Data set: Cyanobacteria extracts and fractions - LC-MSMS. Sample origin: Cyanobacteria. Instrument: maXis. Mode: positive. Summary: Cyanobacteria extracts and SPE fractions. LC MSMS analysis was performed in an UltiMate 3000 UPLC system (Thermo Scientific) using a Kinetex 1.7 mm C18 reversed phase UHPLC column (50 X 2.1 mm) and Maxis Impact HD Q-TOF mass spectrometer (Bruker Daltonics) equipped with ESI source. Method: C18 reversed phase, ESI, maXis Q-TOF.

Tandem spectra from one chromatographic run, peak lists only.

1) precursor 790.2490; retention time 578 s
429.0830 287
371.0925 317
360.0194 132
359.0197 441
357.0589 182
356.0612 340
355.0607 999
341.0087 152
299.0495 475
284.9967 211
281.0377 170
238.0636 170
237.0626 763
223.0460 164

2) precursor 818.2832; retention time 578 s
753.5553 346
542.1213 252
541.1200 567
467.0976 338
373.0645 424
355.0603 313
313.2649 195
311.0876 339
299.0458 606
239.0636 344
238.0635 425
237.0632 999
225.0265 194
181.0493 273

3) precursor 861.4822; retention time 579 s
861.4827 999
798.2018 72
797.2072 113
796.2083 212
795.2076 272
605.2378 61
584.2578 36
583.2526 116
542.1162 49
541.1176 116
467.0993 61
374.0663 36
373.0644 104
299.0418 68

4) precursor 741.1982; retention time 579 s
415.0307 240
360.0192 177
359.0194 537
355.0613 207
344.9661 182
341.0080 169
300.0492 315
299.0491 999
281.0378 354
239.0784 262
225.0253 225
221.0658 156
167.0325 274
149.0195 299

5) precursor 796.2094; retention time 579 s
796.2081 999
431.0813 150
361.0183 225
360.0201 152
359.0196 164
358.0594 217
357.0590 457
356.0615 321
355.0605 299
301.0472 200
299.0501 256
239.0613 228
238.0638 225
237.0634 419

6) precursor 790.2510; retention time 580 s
429.0817 277
371.0924 299
360.0190 158
359.0196 446
357.0583 209
356.0613 361
355.0606 999
341.0083 156
299.0492 515
284.9966 220
281.0375 176
238.0637 172
237.0625 794
223.0457 173

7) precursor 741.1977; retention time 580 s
415.0318 240
361.0150 211
360.0204 263
359.0190 566
355.0652 261
341.0073 251
313.2620 282
300.0505 348
299.0491 999
281.0381 422
239.0773 352
225.0252 338
167.0321 221
149.0202 266

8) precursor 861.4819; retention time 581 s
861.4816 999
859.2173 21
858.2121 19
797.2079 13
796.2052 29
795.2098 27
639.4929 11
606.2404 25
605.2357 64
585.2534 20
584.2511 29
583.2505 138
541.1207 11
373.0619 13

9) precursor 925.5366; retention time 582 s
925.5347 172
648.2296 304
647.2302 576
646.2272 999
630.2259 154
629.2238 307
589.2144 190
588.2153 400
587.2127 859
560.2250 263
555.1864 262
543.2224 296
525.2109 300
355.0607 281

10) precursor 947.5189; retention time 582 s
822.5289 229
821.5236 344
670.2122 305
669.2138 681
668.2095 999
611.1971 232
610.1984 468
609.1956 898
581.2001 251
565.2053 226
545.2230 225
544.2253 454
543.2215 948
521.2135 417

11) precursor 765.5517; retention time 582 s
765.5518 999
658.5336 10
511.3204 8
510.3065 25
509.3060 65
498.3089 47
497.3047 161
475.3268 10
325.2585 8
313.2620 25
299.0529 9
239.2211 15
203.0344 7
194.9819 9

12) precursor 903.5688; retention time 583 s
903.5685 862
886.5612 152
885.5580 246
626.2696 398
625.2659 999
624.2589 89
607.2549 207
581.2747 124
566.2474 157
565.2437 381
539.2585 141
538.2552 443
537.2477 238
503.2413 144

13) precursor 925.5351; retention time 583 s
646.2275 137
587.2136 125
445.1142 158
430.0835 149
429.0826 369
373.0875 119
372.0934 160
371.0925 481
359.0195 295
357.0587 208
356.0611 325
355.0606 999
299.0496 268
223.0459 177

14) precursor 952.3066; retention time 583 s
615.1388 258
611.1957 184
610.1995 190
544.2256 176
543.1177 344
542.1191 492
541.1176 999
507.0914 190
467.0981 330
433.0710 429
429.0826 250
371.0928 178
359.0214 172
355.0605 415

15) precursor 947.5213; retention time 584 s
945.2043 264
669.2136 251
668.2101 384
615.1384 228
609.1959 440
543.2225 410
542.1188 359
541.1183 999
467.0993 309
433.0706 419
429.0841 301
355.0600 403
299.0499 223
239.0783 222

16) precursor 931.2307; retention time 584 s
931.2305 740
929.2305 999
431.0805 90
373.0901 97
372.0939 67
371.0922 67
361.0173 74
360.0199 58
359.0200 62
358.0593 119
357.0589 237
356.0616 175
355.0603 186
299.0507 74

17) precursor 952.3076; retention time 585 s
616.1400 129
615.1385 225
543.1167 340
542.1189 490
541.1187 999
507.0901 160
467.0973 260
434.0711 128
433.0695 398
429.0839 170
359.0195 140
356.0615 130
355.0609 352
299.0489 129

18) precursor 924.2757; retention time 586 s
445.1146 134
430.0837 132
429.0826 328
372.0934 152
371.0926 410
359.0197 308
357.0588 184
356.0613 344
355.0607 999
341.0079 118
299.0496 290
284.9965 129
281.0378 107
223.0458 171

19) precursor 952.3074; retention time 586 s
615.1391 235
543.1172 375
542.1190 514
541.1189 999
507.0902 142
467.0976 307
434.0706 156
433.0703 391
430.0836 143
429.0835 229
359.0186 169
356.0613 160
355.0606 414
299.0495 190

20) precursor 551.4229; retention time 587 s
209.1136 186
203.1231 500
197.1122 199
185.1114 212
173.1096 168
171.0938 209
159.0927 169
157.0766 210
147.0917 251
145.0755 220
133.0742 202
133.0378 999
121.0727 210
119.0568 266

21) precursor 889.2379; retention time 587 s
609.2692 321
591.2612 406
430.0835 251
429.0821 616
360.0205 280
359.0195 859
356.0614 325
355.0605 999
341.0074 302
299.0490 611
239.0780 597
225.0254 342
221.0659 312
167.0325 247

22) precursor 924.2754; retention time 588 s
445.1142 138
430.0832 137
429.0827 326
372.0932 146
371.0923 392
360.0202 102
359.0192 345
357.0589 194
356.0608 343
355.0604 999
341.0081 118
299.0492 282
284.9962 146
223.0456 172

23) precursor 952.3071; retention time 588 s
616.1406 110
615.1397 257
544.1176 128
543.1170 325
542.1199 494
541.1188 999
507.0904 162
468.0978 103
467.0969 309
434.0691 138
433.0705 392
356.0612 101
355.0587 261
299.0486 101

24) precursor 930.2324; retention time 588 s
930.2334 999
431.0813 197
430.0837 163
373.0909 218
372.0929 173
371.0918 211
361.0182 180
360.0192 163
359.0182 203
358.0603 207
357.0590 636
356.0614 502
355.0605 546
299.0510 212

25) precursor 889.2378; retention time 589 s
887.5760 296
887.5020 230
609.2717 392
592.2628 277
591.2601 497
430.0830 262
429.0821 575
359.0187 755
355.0598 999
341.0078 300
299.0491 499
239.0781 466
221.0659 251
149.0191 235

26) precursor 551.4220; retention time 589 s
459.3575 326
209.1136 319
203.1233 521
197.1122 328
185.1112 325
171.0938 403
159.0925 333
157.0767 450
147.0912 356
145.0753 405
133.0741 347
133.0378 999
121.0725 384
119.0566 517

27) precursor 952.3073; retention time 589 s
616.1370 154
615.1365 285
544.1166 107
543.1177 315
542.1189 478
541.1180 999
507.0917 169
468.0995 180
467.0978 298
435.0682 108
434.0671 106
433.0687 409
355.0588 202
237.0631 153

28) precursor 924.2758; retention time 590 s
445.1149 165
430.0837 131
429.0822 341
372.0932 167
371.0927 471
360.0201 116
359.0194 317
357.0585 182
356.0614 326
355.0609 999
341.0084 118
299.0495 307
284.9958 123
223.0462 168

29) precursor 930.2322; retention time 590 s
930.2311 999
861.4813 158
431.0808 173
430.0815 131
373.0905 179
372.0927 155
371.0939 154
361.0180 164
359.0196 186
358.0578 147
357.0589 457
356.0608 353
355.0601 486
299.0508 186

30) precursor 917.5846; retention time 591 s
917.5847 999
886.5614 97
885.5579 148
641.2893 63
640.2858 324
639.2815 810
638.2742 78
622.2754 70
621.2707 181
607.2540 120
580.2628 165
579.2597 361
565.2426 108
552.2719 90

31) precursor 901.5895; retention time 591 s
901.5890 434
870.5643 104
869.5630 147
625.2719 81
624.2894 205
623.2863 499
622.2792 123
593.2653 77
592.2634 405
591.2597 999
564.2684 61
563.2650 171
559.2318 84
531.2374 103

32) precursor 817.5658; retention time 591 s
817.5655 999
815.5505 510
780.5737 72
779.5681 189
753.5573 30
589.4763 64
541.2639 44
540.2700 160
539.2635 609
538.2531 318
537.2469 325
462.1946 33
355.0599 49
239.0791 42

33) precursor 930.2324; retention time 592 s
930.2301 999
862.4863 238
861.4828 542
431.0817 283
429.0811 201
373.0899 258
371.0932 275
361.0170 230
359.0201 237
358.0597 198
357.0592 574
356.0604 508
355.0608 713
299.0500 244

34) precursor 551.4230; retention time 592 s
459.3575 420
205.1396 317
203.1233 471
197.1131 258
185.1106 257
171.0945 357
159.0927 267
157.0771 326
147.0915 296
145.0752 349
133.0741 339
133.0377 999
121.0724 364
119.0568 459

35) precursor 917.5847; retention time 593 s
917.5843 999
886.5618 103
885.5587 173
641.2887 67
640.2855 315
639.2817 774
638.2740 69
622.2763 67
621.2710 165
607.2549 135
580.2641 183
579.2590 339
565.2451 115
552.2747 84

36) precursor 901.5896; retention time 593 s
901.5889 450
870.5649 129
869.5624 155
625.2806 64
624.2894 205
623.2859 481
622.2797 132
593.2664 89
592.2628 410
591.2595 999
564.2676 55
563.2646 178
559.2324 88
531.2371 92

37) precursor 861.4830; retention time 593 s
861.4814 999
859.5655 19
859.1773 114
858.1802 215
779.5627 47
639.4955 45
606.2359 18
605.2356 69
585.2531 18
584.2568 36
583.2526 112
581.2528 38
567.2580 28
535.2288 37

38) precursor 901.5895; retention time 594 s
901.5900 337
870.5676 81
869.5619 111
625.2802 43
624.2888 182
623.2865 437
622.2773 123
593.2650 88
592.2623 428
591.2606 999
564.2697 72
563.2651 187
559.2339 102
531.2377 122

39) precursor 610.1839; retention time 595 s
418.9890 123
415.0304 96
400.9777 92
357.0583 180
356.0608 344
355.0603 999
299.0493 337
284.9964 300
281.0374 129
266.9846 113
239.0781 336
221.0662 189
167.0322 131
149.0196 143

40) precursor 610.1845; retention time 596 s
418.9889 124
415.0295 95
400.9774 90
357.0587 180
356.0615 337
355.0606 999
299.0490 348
284.9966 328
281.0374 121
266.9851 127
239.0786 354
221.0664 179
167.0325 130
149.0201 144

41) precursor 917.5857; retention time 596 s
917.5845 999
886.5613 172
885.5588 267
799.5557 62
641.2899 72
640.2856 310
639.2822 754
621.2713 90
608.2594 73
607.2550 174
580.2645 166
579.2596 329
565.2443 108
552.2718 97

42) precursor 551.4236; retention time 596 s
551.4222 469
460.3618 414
459.3582 999
209.1130 185
205.1397 688
191.1214 221
185.1115 176
171.0950 277
159.0928 184
157.0768 217
147.0915 220
133.0743 190
121.0724 264
119.0567 305

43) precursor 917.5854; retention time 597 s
917.5851 999
886.5620 174
885.5583 270
799.5575 66
641.2880 65
640.2858 324
639.2824 744
621.2712 73
608.2591 75
607.2550 208
580.2645 203
579.2599 380
565.2435 136
552.2708 125

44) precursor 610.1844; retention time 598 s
418.9904 127
415.0306 111
357.0598 200
356.0620 353
355.0609 999
300.0496 109
299.0498 386
284.9969 366
281.0381 135
266.9850 146
239.0788 405
221.0667 209
167.0324 145
149.0197 169

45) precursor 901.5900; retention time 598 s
901.5900 450
870.5662 102
869.5634 161
625.2899 48
624.2896 217
623.2868 504
622.2792 150
593.2673 79
592.2629 413
591.2601 999
564.2679 68
563.2638 177
559.2336 94
531.2380 111

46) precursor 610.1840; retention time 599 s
418.9891 129
415.0304 95
357.0589 193
356.0613 341
355.0605 999
300.0507 94
299.0493 353
284.9964 347
281.0372 138
266.9845 134
239.0782 368
221.0663 195
167.0327 141
149.0198 147

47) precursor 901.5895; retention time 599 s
901.5894 378
870.5648 96
869.5635 147
624.2890 199
623.2860 503
622.2797 133
593.2673 61
592.2620 418
591.2596 999
564.2662 84
563.2645 190
559.2313 101
532.2401 45
531.2361 107

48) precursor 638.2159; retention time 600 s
636.1359 102
635.1434 207
635.1041 135
339.2913 119
338.2963 999
336.2796 213
310.2969 126
239.0786 89
177.0905 97

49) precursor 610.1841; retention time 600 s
418.9875 134
415.0297 96
400.9783 101
357.0593 198
356.0612 340
355.0604 999
299.0495 392
284.9964 415
281.0376 158
266.9846 155
239.0783 441
221.0659 229
167.0323 147
149.0199 170

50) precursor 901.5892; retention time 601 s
901.5928 425
870.5664 106
869.5623 109
837.4807 126
624.2902 200
623.2867 543
622.2763 132
593.2658 77
592.2648 401
591.2599 999
564.2648 66
563.2620 153
559.2326 70
531.2394 76

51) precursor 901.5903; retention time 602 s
901.5878 449
870.5671 89
869.5605 123
863.4971 112
838.4797 70
837.4850 145
624.2924 240
623.2857 509
622.2814 147
592.2639 457
591.2598 999
563.2644 171
559.2335 80
531.2381 95

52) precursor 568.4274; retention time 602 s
536.4346 433
444.3699 999
197.1117 540
185.1111 517
177.1417 432
175.1248 458
171.0942 501
159.0926 678
157.0769 642
147.0919 573
145.0761 624
121.0730 447
119.0575 674
107.0552 542

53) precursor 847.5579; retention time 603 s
782.5822 46
781.5717 130
780.5721 503
779.5675 999
572.2207 45
571.2205 106
567.2580 26
539.2252 43
521.2178 48
498.3082 29
497.3050 54
371.0933 35
359.0145 31
355.0620 110

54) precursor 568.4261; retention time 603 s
536.4356 398
444.3701 999
197.1122 413
185.1105 448
177.1414 424
173.1096 413
171.0934 480
159.0922 555
157.0766 620
147.0909 484
145.0756 730
121.0722 504
119.0565 760
105.0394 406

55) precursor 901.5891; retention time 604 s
901.5878 516
870.5656 129
869.5648 160
864.4999 118
863.4965 197
838.4873 103
837.4830 328
624.2930 242
623.2859 662
622.2778 187
592.2648 442
591.2590 999
563.2653 219
531.2356 111

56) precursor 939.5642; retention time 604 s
939.5637 726
837.4885 55
662.2643 146
661.2598 364
660.2409 84
631.2355 111
630.2386 413
629.2378 999
603.2295 93
602.2312 175
601.2322 370
574.2507 56
558.2211 98
514.2332 106

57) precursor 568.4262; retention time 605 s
536.4348 463
444.3705 999
197.1115 471
185.1111 570
175.1254 496
171.0941 544
159.0926 451
157.0770 760
147.0913 598
145.0749 805
133.0739 531
121.0725 662
119.0565 673
107.0552 447

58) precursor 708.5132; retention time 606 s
665.4584 72
664.4587 338
663.4539 752
609.3968 64
608.3927 352
607.3909 999
553.3276 54
552.3293 389
551.3265 925
497.2706 42
496.2659 333
495.2630 825
440.1992 33
439.1968 164

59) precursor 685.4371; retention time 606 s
685.4370 999
683.5233 8

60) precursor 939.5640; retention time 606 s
939.5643 761
872.2243 119
871.2276 243
870.2261 246
869.2260 344
662.2631 137
661.2621 346
630.2409 399
629.2374 999
603.2332 120
602.2321 220
601.2280 544
541.1194 143
373.0652 174
